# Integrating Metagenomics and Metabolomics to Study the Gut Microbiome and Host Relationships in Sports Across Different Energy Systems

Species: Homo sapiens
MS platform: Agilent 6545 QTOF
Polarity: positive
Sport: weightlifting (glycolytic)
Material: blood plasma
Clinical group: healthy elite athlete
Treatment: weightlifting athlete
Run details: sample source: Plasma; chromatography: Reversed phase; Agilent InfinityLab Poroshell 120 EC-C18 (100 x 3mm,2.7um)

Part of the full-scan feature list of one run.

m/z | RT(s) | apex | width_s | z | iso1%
915.226 | 40 | 2.8e3 | 5 | 1 | 50
146.045 | 40 | 2.6e3 | 10 | - | -
923.219 | 40 | 2.5e3 | 5 | - | -
133.101 | 40 | 2.1e3 | 10 | - | -
147.044 | 40 | 1.9e3 | 5 | - | -
77.039 | 40 | 1.9e3 | 4 | - | -
121.064 | 40 | 1.7e3 | 5 | - | -
383.965 | 40 | 1.7e3 | 6 | - | -
60.045 | 40 | 1.6e3 | 8 | - | -
162.090 | 40 | 1.5e3 | 10 | - | -
950.173 | 40 | 1.4e3 | 4 | 1 | 55
647.102 | 40 | 1.3e3 | 10 | - | -
939.193 | 40 | 1.2e3 | 4 | - | -
339.975 | 40 | 1.2e3 | 6 | - | -
158.045 | 40 | 1.2e3 | 9 | - | -
56.058 | 40 | 1.1e3 | 11 | - | -
968.145 | 41 | 7.1e3 | 6 | 1 | 47
104.071 | 41 | 6.9e3 | 10 | - | -
188.079 | 41 | 5.8e3 | 10 | - | -
609.148 | 41 | 4.2e3 | 9 | - | -
607.161 | 41 | 2.7e3 | 5 | - | -
142.050 | 41 | 2.5e3 | 12 | - | -
203.103 | 41 | 2.5e3 | 7 | - | -
143.082 | 41 | 2.2e3 | 15 | - | -
115.069 | 41 | 2.1e3 | 10 | - | -
899.249 | 41 | 1.4e3 | 4 | - | -
100.039 | 41 | 1.4e3 | 6 | - | -
115.079 | 41 | 1.4e3 | 10 | - | -
225.084 | 41 | 1.4e3 | 7 | - | -
177.087 | 41 | 1.2e3 | 4 | - | -
901.237 | 42 | 6.4e3 | 8 | 1 | 48
294.134 | 42 | 6.3e3 | 11 | 1 | 19
983.102 | 42 | 4.6e3 | 7 | - | -
86.078 | 42 | 3.7e3 | 12 | - | -
928.195 | 42 | 2.9e3 | 8 | 1 | 44
86.086 | 42 | 2.1e3 | 10 | - | -
636.104 | 42 | 2.0e3 | 9 | - | -
641.108 | 42 | 2.0e3 | 12 | - | -
662.060 | 42 | 1.9e3 | 7 | - | -
287.054 | 42 | 1.7e3 | 7 | - | -
1005.082 | 42 | 1.5e3 | 7 | 1 | 86
712.996 | 42 | 1.4e3 | 5 | - | -
189.087 | 43 | 3.9e3 | 16 | - | -
258.030 | 43 | 1.6e3 | 10 | - | -
271.051 | 43 | 1.3e3 | 18 | - | -
231.056 | 43 | 1.3e3 | 18 | - | -
247.122 | 44 | 7.5e3 | 12 | - | -
97.076 | 44 | 2.4e3 | 15 | - | -
872.184 | 44 | 1.9e3 | 8 | 1 | 49
229.998 | 44 | 1.8e3 | 24 | - | -
99.092 | 44 | 1.7e3 | 14 | - | -
342.015 | 44 | 1.4e3 | 12 | - | -
115.979 | 44 | 1.4e3 | 23 | - | -
647.022 | 44 | 1.3e3 | 26 | - | -
760.036 | 44 | 1.2e3 | 11 | - | -
235.092 | 45 | 8.2e3 | 13 | 1 | 11
98.984 | 45 | 8.0e3 | 10 | - | -
349.018 | 45 | 2.6e3 | 14 | - | -
691.013 | 45 | 2.4e3 | 27 | - | -
640.108 | 45 | 2.3e3 | 13 | - | -
289.061 | 45 | 1.7e3 | 12 | - | -
158.963 | 45 | 1.4e3 | 15 | - | -
984.108 | 46 | 3.8e3 | 11 | 1 | 34
318.059 | 46 | 1.6e3 | 12 | - | -
145.050 | 47 | 4.8e3 | 5 | - | -
243.006 | 47 | 4.5e3 | 31 | - | -
174.008 | 47 | 2.5e3 | 12 | - | -
141.065 | 47 | 2.3e3 | 5 | - | -
72.081 | 47 | 1.9e3 | 5 | - | -
142.992 | 47 | 1.4e3 | 7 | - | -
351.014 | 47 | 1.4e3 | 12 | - | -
350.017 | 47 | 1.2e3 | 13 | - | -
133.008 | 48 | 8.0e3 | 4 | - | -
114.997 | 48 | 7.7e3 | 4 | - | -
241.155 | 48 | 7.2e3 | 9 | - | -
224.128 | 48 | 5.8e3 | 4 | - | -
111.008 | 48 | 5.5e3 | 5 | - | -
142.086 | 48 | 5.2e3 | 6 | - | -
85.028 | 48 | 5.1e3 | 4 | - | -
112.100 | 48 | 4.9e3 | 37 | - | -
150.058 | 48 | 3.6e3 | 4 | - | -
692.018 | 48 | 3.6e3 | 33 | 1 | 43
119.035 | 48 | 3.3e3 | 3 | - | -
130.086 | 48 | 3.1e3 | 4 | - | -
248.150 | 48 | 3.0e3 | 3 | - | -
113.963 | 48 | 3.0e3 | 5 | - | -
262.128 | 48 | 1.6e3 | 6 | - | -
171.021 | 48 | 1.5e3 | 12 | - | -
344.014 | 48 | 1.3e3 | 16 | - | -
98.096 | 48 | 1.2e3 | 6 | - | -
136.062 | 48 | 1.2e3 | 20 | - | -
68.998 | 48 | 1.2e3 | 6 | - | -
171.993 | 48 | 1.1e3 | 6 | - | -
331.049 | 49 | 4.5e3 | 11 | - | -
108.081 | 49 | 3.3e3 | 5 | - | -
329.096 | 49 | 3.0e3 | 3 | - | -
261.059 | 49 | 1.9e3 | 5 | - | -
307.114 | 49 | 1.6e3 | 7 | - | -
129.018 | 49 | 1.3e3 | 5 | - | -
137.060 | 50 | 6.3e3 | 5 | - | -
819.174 | 50 | 4.2e3 | 4 | 1 | 36
117.057 | 50 | 4.2e3 | 5 | - | -
105.045 | 50 | 3.4e3 | 3 | - | -
91.054 | 50 | 3.1e3 | 6 | - | -
102.065 | 50 | 2.1e3 | 8 | - | -
107.059 | 50 | 1.6e3 | 6 | - | -
114.075 | 51 | 5.8e3 | 8 | - | -
86.097 | 53 | 2.4e3 | 8 | - | -
111.092 | 53 | 1.4e3 | 8 | - | -
173.002 | 53 | 1.2e3 | 5 | - | -
108.044 | 54 | 4.5e3 | 5 | - | -
154.050 | 54 | 4.4e3 | 5 | - | -
145.007 | 54 | 1.5e3 | 4 | - | -
276.144 | 55 | 4.0e3 | 6 | - | -
110.060 | 55 | 2.1e3 | 6 | - | -
300.025 | 55 | 1.2e3 | 22 | - | -
257.113 | 56 | 1.5e3 | 4 | - | -
448.150 | 57 | 2.1e3 | 5 | - | -
769.195 | 57 | 1.5e3 | 7 | 1 | 30
142.086 | 58 | 4.1e3 | 6 | - | -
159.065 | 60 | 2.1e3 | 5 | - | -
113.107 | 61 | 1.5e3 | 23 | - | -
90.903 | 61 | 1.3e3 | 8 | - | -
85.029 | 61 | 1.3e3 | 8 | - | -
262.165 | 62 | 5.2e3 | 6 | - | -
135.006 | 62 | 1.3e3 | 6 | - | -
166.072 | 63 | 3.5e3 | 5 | - | -
73.938 | 63 | 1.1e3 | 4 | - | -
129.013 | 64 | 2.3e3 | 4 | - | -
147.023 | 64 | 1.7e3 | 5 | - | -
108.914 | 64 | 1.3e3 | 24 | - | -
157.006 | 66 | 2.5e3 | 7 | - | -
132.088 | 67 | 7.4e3 | 6 | - | -
84.938 | 67 | 1.1e3 | 8 | - | -
110.036 | 68 | 1.4e3 | 10 | - | -
294.155 | 69 | 1.8e3 | 6 | - | -
174.113 | 69 | 1.7e3 | 7 | - | -
151.061 | 70 | 4.8e3 | 7 | - | -
276.144 | 70 | 1.3e3 | 7 | - | -
128.107 | 71 | 1.6e3 | 4 | - | -
97.953 | 71 | 1.3e3 | 7 | - | -
137.046 | 71 | 1.1e3 | 9 | - | -
93.984 | 72 | 2.0e3 | 21 | - | -
170.914 | 72 | 1.8e3 | 39 | - | -
87.924 | 72 | 1.5e3 | 27 | - | -
118.943 | 72 | 1.3e3 | 18 | - | -
75.945 | 75 | 2.4e3 | 16 | - | -
247.108 | 76 | 1.9e3 | 15 | - | -
67.998 | 76 | 1.1e3 | 11 | - | -
174.054 | 79 | 1.6e3 | 5 | - | -
120.045 | 80 | 2.8e3 | 6 | - | -
192.066 | 80 | 2.2e3 | 5 | - | -
146.060 | 81 | 4.7e3 | 6 | 1 | 9
100.075 | 81 | 4.6e3 | 5 | - | -
136.076 | 81 | 3.8e3 | 6 | - | -
209.092 | 81 | 1.7e3 | 5 | - | -
121.065 | 82 | 4.7e3 | 9 | 1 | 16
112.051 | 82 | 3.1e3 | 8 | - | -
79.055 | 82 | 3.0e3 | 7 | - | -
104.070 | 82 | 2.8e3 | 7 | - | -
117.057 | 82 | 1.8e3 | 7 | - | -
105.069 | 83 | 5.8e3 | 6 | - | -
511.089 | 83 | 2.7e3 | 6 | - | -
104.077 | 83 | 2.1e3 | 6 | - | -
101.039 | 83 | 1.7e3 | 4 | - | -
385.084 | 83 | 1.4e3 | 6 | - | -
104.085 | 83 | 1.4e3 | 5 | - | -
344.014 | 83 | 1.2e3 | 9 | - | -
149.060 | 84 | 2.6e3 | 5 | - | -
85.945 | 84 | 2.3e3 | 62 | - | -
258.031 | 84 | 1.3e3 | 8 | - | -
121.105 | 85 | 5.4e3 | 7 | - | -
137.046 | 87 | 1.5e3 | 7 | - | -
290.160 | 88 | 1.5e3 | 9 | - | -
311.125 | 88 | 1.2e3 | 4 | - | -
165.055 | 89 | 1.4e3 | 9 | - | -
73.938 | 91 | 1.2e3 | 10 | - | -
315.129 | 91 | 1.1e3 | 14 | - | -
132.077 | 94 | 3.3e3 | 11 | - | -
97.008 | 94 | 1.7e3 | 23 | - | -
220.118 | 97 | 1.2e3 | 6 | - | -
106.942 | 98 | 3.3e3 | 48 | - | -
300.025 | 99 | 1.2e3 | 17 | - | -
75.946 | 101 | 2.9e3 | 16 | - | -
72.946 | 101 | 2.5e3 | 71 | - | -
138.066 | 101 | 1.3e3 | 6 | - | -
181.072 | 102 | 4.0e3 | 6 | - | -
88.932 | 104 | 7.2e3 | 120 | - | -
384.115 | 104 | 1.9e3 | 8 | 1 | 20
231.055 | 104 | 1.2e3 | 15 | - | -
180.088 | 105 | 3.7e3 | 8 | 1 | 17
252.071 | 105 | 1.3e3 | 8 | - | -
114.066 | 105 | 1.2e3 | 34 | - | -
102.947 | 106 | 1.2e3 | 9 | - | -
71.929 | 107 | 5.1e3 | 120 | - | -
98.961 | 108 | 2.8e3 | 55 | - | -
232.155 | 112 | 8.2e3 | 7 | 1 | 15
173.081 | 112 | 2.0e3 | 7 | - | -
381.298 | 112 | 1.4e3 | 9 | - | -
129.054 | 116 | 2.4e3 | 8 | - | -
